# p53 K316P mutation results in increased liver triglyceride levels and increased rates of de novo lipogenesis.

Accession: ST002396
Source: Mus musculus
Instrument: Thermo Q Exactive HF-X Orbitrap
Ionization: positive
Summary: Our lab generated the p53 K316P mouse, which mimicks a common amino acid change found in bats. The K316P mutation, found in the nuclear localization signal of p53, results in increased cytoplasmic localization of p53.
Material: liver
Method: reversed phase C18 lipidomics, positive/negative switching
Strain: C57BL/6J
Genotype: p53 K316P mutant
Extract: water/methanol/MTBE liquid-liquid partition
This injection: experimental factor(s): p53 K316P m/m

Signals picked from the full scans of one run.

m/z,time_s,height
817.7640,956,1.1e6
1040.9577,958,3.4e6
791.7494,958,2.4e6
1065.0173,958,2.0e6
996.9381,958,1.5e6
743.6897,958,5.8e5
310.3106,958,5.8e5
564.6084,958,5.1e5
836.5463,958,5.0e5
1193.1129,959,1.8e6
979.9073,959,8.7e5
927.7411,959,6.0e5
1014.9435,961,1.7e7
993.8837,961,6.4e6
1073.0229,961,2.5e6
1009.8575,961,2.1e6
1059.0067,961,1.9e6
1019.8993,961,1.5e6
1455.2548,961,1.3e6
1187.0893,961,1.3e6
1067.9749,961,1.0e6
634.6209,961,8.2e5
710.6305,961,7.8e5
1684.2478,961,5.5e5
327.2532,961,4.9e5
1032.9885,962,2.5e6
983.8395,962,2.4e6
717.6758,962,2.0e6
633.6182,962,1.2e6
1877.0310,962,1.1e6
1833.9925,962,7.9e5
1429.2375,962,7.9e5
835.6060,962,6.1e5
1085.0223,962,6.0e5
1096.7951,962,5.1e5
663.6292,963,1.9e7
967.8672,963,7.3e6
1047.0058,963,2.8e6
1161.0750,963,1.8e6
906.8883,963,1.6e6
579.5726,963,1.4e6
1507.2845,963,1.1e6
591.5362,963,9.7e5
765.5782,963,8.6e5
537.5377,963,7.8e5
1213.1050,963,7.6e5
1702.2590,963,7.1e5
789.6157,963,6.6e5
765.5271,963,5.6e5
298.3472,963,5.1e5
792.5553,963,5.0e5
936.8962,965,1.6e7
607.6032,965,2.4e6
942.8480,965,1.6e6
941.8499,965,1.6e6
1482.2746,965,1.3e6
1165.0809,965,1.1e6
1092.9870,965,8.8e5
635.6329,965,7.3e5
832.5856,965,6.4e5
652.5390,965,5.1e5
917.8382,965,5.1e5
1178.1001,966,8.6e6
1216.0544,966,2.9e6
1200.0800,966,2.7e6
888.8757,966,1.5e6
1135.0593,966,7.8e5
1080.8003,966,6.6e5
977.8822,966,5.8e5
1052.7688,966,5.6e5
894.8632,966,5.4e5
892.8299,966,5.3e5
972.9363,967,2.5e6
1281.0746,967,1.7e6
1319.0914,967,1.4e6
589.5926,967,1.2e6
868.8536,967,9.1e5
1054.9750,967,6.9e5
918.8475,967,6.8e5
1008.7421,967,5.3e5
673.6504,969,6.3e6
1028.9597,969,1.5e6
1293.0766,969,1.4e6
1548.3472,969,8.9e5
497.4496,969,5.0e5
734.5701,969,4.7e5
619.6035,970,2.9e7
946.9188,970,1.5e7
951.8730,970,5.3e6
1002.9435,970,4.0e6
929.8920,970,2.6e6
862.8600,970,1.8e6
1359.2381,970,1.5e6
1031.0165,970,1.4e6
967.8490,970,1.3e6
1017.0048,970,1.0e6
1080.9899,970,9.2e5
945.8677,970,8.7e5
1457.2620,970,6.6e5
780.7082,970,4.4e5
